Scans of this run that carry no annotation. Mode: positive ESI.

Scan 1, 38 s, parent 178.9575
strong (>30%): 99.156 100.079 101.003 110.487 152.961

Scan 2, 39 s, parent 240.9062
strong (>30%): 137.015 162.937 162.974 164.950 180.987 181.965 183.089 236.885 239.062 239.095
medium (5-30%): 101.952 213.818
weak (<5%): 153.900

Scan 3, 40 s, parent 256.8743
strong (>30%): 100.987 101.953 102.927 116.934 134.956 135.960 151.923 152.973 168.965 178.947 183.898 198.933 208.960 218.924 231.091 234.938
medium (5-30%): 252.952

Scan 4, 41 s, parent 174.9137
strong (>30%): 97.990 107.003 138.963 156.962
medium (5-30%): 116.019

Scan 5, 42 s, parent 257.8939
strong (>30%): 101.950 133.829 134.955 135.953 150.949 152.960 197.971 242.890
medium (5-30%): 162.092 200.232

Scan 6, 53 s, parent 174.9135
strong (>30%): 97.996 105.033 124.959 138.953 156.929 156.969
medium (5-30%): 115.998 120.941 159.169

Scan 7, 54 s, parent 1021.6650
strong (>30%): 943.983
medium (5-30%): 260.137 621.807 725.789 945.003

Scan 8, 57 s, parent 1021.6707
strong (>30%): 587.787 620.665 728.697 943.993
medium (5-30%): 620.853 746.692 749.697 751.158 752.151 794.337 944.959 945.039
weak (<5%): 448.847

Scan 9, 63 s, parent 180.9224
strong (>30%): 97.968 101.002 105.980
medium (5-30%): 114.079

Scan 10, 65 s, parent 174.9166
strong (>30%): 97.996 106.994 107.993 117.001 136.918 163.937

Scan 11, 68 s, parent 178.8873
strong (>30%): 101.002 102.016 108.990 118.054
medium (5-30%): 130.920

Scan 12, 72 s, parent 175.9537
strong (>30%): 101.001 106.992 107.989 122.934 133.978 138.956 139.950
medium (5-30%): 138.974 156.997

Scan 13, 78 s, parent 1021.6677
strong (>30%): 217.069 427.775 692.696 943.981
medium (5-30%): 107.964 454.934 538.875 681.152 692.041 719.967 730.666 737.007 805.698 805.738 879.291 884.823 945.005 946.963
weak (<5%): 301.900 396.698 654.829

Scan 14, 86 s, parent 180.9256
strong (>30%): 97.968 101.003 101.998 133.973 143.943

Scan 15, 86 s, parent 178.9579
strong (>30%): 101.004 108.001 152.953
medium (5-30%): 151.578

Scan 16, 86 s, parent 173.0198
strong (>30%): 115.998 130.065 138.939 138.960 157.099
medium (5-30%): 156.962 166.945

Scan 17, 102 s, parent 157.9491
strong (>30%): 105.914 106.978 107.000 116.009 120.939 133.973 143.075

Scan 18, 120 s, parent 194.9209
strong (>30%): 101.946 120.950 134.954 141.935 156.961
medium (5-30%): 98.866

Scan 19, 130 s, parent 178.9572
strong (>30%): 101.003 118.034
medium (5-30%): 112.993

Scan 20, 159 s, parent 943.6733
strong (>30%): 230.284 499.829 562.657 599.835 604.764 608.794 666.773 778.993 808.746
medium (5-30%): 795.466

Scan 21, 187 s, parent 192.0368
strong (>30%): 106.061 121.083 150.085 176.923
medium (5-30%): 134.056

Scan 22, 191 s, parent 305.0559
strong (>30%): 148.075 189.127 203.018 243.122 264.977 295.187

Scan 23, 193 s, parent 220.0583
strong (>30%): 103.052 105.070 115.056 120.998 134.942 136.080 143.991 145.063 162.975 163.074 176.001 176.072 178.994 188.080 190.089 203.109
medium (5-30%): 108.878 117.067 129.102 133.070 148.038 150.910 163.917 177.077

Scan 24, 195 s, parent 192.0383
strong (>30%): 106.068 107.068 108.076 131.071 133.051 134.054 149.083 150.093 164.057 164.067

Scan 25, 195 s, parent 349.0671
strong (>30%): 108.123 191.216 212.168 260.934
medium (5-30%): 201.166

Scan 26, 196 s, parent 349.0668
strong (>30%): 145.056 165.887 192.098 194.889 223.845 232.856 251.911 264.994 330.746 342.990

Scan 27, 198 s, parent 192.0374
strong (>30%): 108.082 134.060 148.079 150.090
medium (5-30%): 104.056 106.065 107.073 110.914 121.835 122.059 122.090 123.066 132.082 135.061 135.077 139.073 149.079 152.958 174.099 180.930 181.068 181.078 181.089
weak (<5%): 127.974 140.162

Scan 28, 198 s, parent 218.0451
strong (>30%): 147.059 156.969 160.078 175.060 176.082 190.087
medium (5-30%): 96.936 101.949 104.064 116.953 120.047 126.967 132.073 133.051 140.907 143.054 144.050 146.090 148.072 149.088 150.084 162.085 174.063 176.064 177.075
weak (<5%): 153.912 214.779

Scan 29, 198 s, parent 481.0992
strong (>30%): 254.883 287.807 319.936 441.195 467.249
medium (5-30%): 169.913 444.092 477.475

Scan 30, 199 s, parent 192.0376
strong (>30%): 100.129 106.066 108.080 122.060 134.060 150.088 164.068 181.076
medium (5-30%): 101.959 104.915 106.119 107.074 108.045 109.084 116.930 120.086 123.067 130.063 130.998 131.070 134.938 148.074 149.083 151.100 152.073 154.048 174.084 175.964 182.070 190.097

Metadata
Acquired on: maXis
Preparation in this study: Compounds diluted from 10 mM DMSO stock to 10 µM in methanol; Kinetex C18 column, 7 min water-acetonitrile gradient with 0.1% formic acid; maXis qTOF, positive ESI, data-dependent MS/MS.
Method: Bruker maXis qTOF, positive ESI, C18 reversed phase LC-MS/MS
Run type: standard
Material: natural product library compound MLS001049111
Dataset: NIH Natural Products Library
